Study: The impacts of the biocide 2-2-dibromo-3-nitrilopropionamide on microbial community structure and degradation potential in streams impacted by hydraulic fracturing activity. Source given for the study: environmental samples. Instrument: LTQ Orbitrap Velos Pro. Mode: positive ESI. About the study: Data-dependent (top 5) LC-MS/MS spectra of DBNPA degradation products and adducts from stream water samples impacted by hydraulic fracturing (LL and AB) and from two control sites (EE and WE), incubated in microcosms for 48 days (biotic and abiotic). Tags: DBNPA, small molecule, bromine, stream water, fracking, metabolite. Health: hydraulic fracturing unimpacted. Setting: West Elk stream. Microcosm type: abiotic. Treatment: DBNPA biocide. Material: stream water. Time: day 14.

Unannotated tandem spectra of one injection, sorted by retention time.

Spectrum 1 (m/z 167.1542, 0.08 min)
strong (>30%): 167.154
medium (5-30%): 139.123 122.096
weak (<5%): 152.131 150.128 138.115 126.128 125.107 124.112

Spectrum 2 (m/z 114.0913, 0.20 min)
strong (>30%): 72.081
medium (5-30%): 97.084 96.081 86.096 86.060
weak (<5%): 97.065

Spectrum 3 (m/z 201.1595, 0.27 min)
strong (>30%): 184.133 158.118 157.134 113.107
medium (5-30%): 183.149 139.123 116.107 115.123 97.076

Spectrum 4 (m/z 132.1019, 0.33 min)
strong (>30%): 116.107 89.079 88.076
medium (5-30%): 119.974 115.095 114.972 96.961
weak (<5%): 101.136 97.999

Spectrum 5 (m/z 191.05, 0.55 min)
strong (>30%): 145.990 144.982 129.959 116.987
medium (5-30%): 175.964 175.049 162.993 162.956 146.998 119.003

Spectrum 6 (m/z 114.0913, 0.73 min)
strong (>30%): 72.081
medium (5-30%): 97.084 96.081 86.096 86.060
weak (<5%): 70.065

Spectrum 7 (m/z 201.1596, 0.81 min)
strong (>30%): 184.133 183.149 158.118 157.134 115.123 113.107
medium (5-30%): 139.123 97.076
weak (<5%): 116.107

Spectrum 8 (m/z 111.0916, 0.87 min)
strong (>30%): 97.606 90.950 81.734 74.219 72.224 71.706 59.611 51.782 51.118 50.593

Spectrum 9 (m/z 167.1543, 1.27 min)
strong (>30%): 167.154
medium (5-30%): 139.123 126.128 122.096
weak (<5%): 152.131 150.128 138.115 125.107 124.112 119.974

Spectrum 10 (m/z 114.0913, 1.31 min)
strong (>30%): 72.081
medium (5-30%): 97.084 96.081 86.096
weak (<5%): 86.060

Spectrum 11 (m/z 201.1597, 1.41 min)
strong (>30%): 158.118 157.134 115.123 113.107
medium (5-30%): 184.133 183.149 139.123 97.076

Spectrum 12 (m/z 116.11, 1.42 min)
strong (>30%): 98.096 72.081
medium (5-30%): 88.076
weak (<5%): 66.915

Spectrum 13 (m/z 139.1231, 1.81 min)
strong (>30%): 139.123 122.096 111.092 98.096 97.076
medium (5-30%): 136.006 124.099 121.074 119.974 96.081

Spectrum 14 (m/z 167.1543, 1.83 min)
strong (>30%): 167.154
medium (5-30%): 139.123 122.096
weak (<5%): 150.128 138.115 136.005 126.128 125.107 124.112

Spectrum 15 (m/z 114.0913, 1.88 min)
strong (>30%): 72.081
medium (5-30%): 97.084 96.081 86.096 86.060
weak (<5%): 97.065 70.065

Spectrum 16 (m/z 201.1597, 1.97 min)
strong (>30%): 184.133 183.149 158.118 157.134 115.123 113.107
medium (5-30%): 139.123 97.076

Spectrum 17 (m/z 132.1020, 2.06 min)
strong (>30%): 116.107 89.079 88.076
medium (5-30%): 119.996 119.975 115.095 114.972 96.961
weak (<5%): 109.118 86.047

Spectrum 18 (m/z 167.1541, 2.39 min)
strong (>30%): 167.154
medium (5-30%): 139.123 122.096
weak (<5%): 150.128 138.115 136.006 126.128 125.107 124.112 119.974

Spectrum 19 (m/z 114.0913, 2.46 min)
strong (>30%): 72.081
medium (5-30%): 97.084 96.081 86.096 86.060
weak (<5%): 70.065

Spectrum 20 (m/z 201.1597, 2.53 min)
strong (>30%): 184.133 158.118 157.134 115.123 113.107
medium (5-30%): 183.149 139.123
weak (<5%): 97.076

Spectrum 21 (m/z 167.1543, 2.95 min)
strong (>30%): 167.154
medium (5-30%): 139.123 126.128 125.107 122.096
weak (<5%): 150.128 138.115 136.006 124.112 119.974

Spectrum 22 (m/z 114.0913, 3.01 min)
strong (>30%): 72.081
medium (5-30%): 97.084 96.081 86.096 86.060
weak (<5%): 70.065

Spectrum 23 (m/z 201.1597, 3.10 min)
strong (>30%): 184.133 158.118 157.134 115.123 113.107
medium (5-30%): 183.149 139.123 97.076
weak (<5%): 157.990

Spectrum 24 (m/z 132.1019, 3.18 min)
strong (>30%): 116.107 89.079 88.076
medium (5-30%): 119.974 115.095 115.050 114.972 114.948 96.961
weak (<5%): 72.081

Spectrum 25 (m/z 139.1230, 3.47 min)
strong (>30%): 139.123 122.096 111.092 98.096 97.076
medium (5-30%): 136.006 124.100 121.029 119.974 96.081

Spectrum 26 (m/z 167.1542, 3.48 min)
strong (>30%): 167.154
medium (5-30%): 139.123 126.128 125.107 122.096
weak (<5%): 152.131 150.128 138.115 124.112 119.974

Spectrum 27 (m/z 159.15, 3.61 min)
strong (>30%): 114.971 96.961
medium (5-30%): 128.951 124.967
weak (<5%): 117.935

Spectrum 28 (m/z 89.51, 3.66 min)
strong (>30%): 87.004 82.996 77.999
medium (5-30%): 71.068
weak (<5%): 68.993

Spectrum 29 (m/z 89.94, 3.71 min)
strong (>30%): 87.004 82.997 77.999
medium (5-30%): 71.068 68.993

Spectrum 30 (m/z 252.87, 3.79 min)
strong (>30%): 252.873 234.862
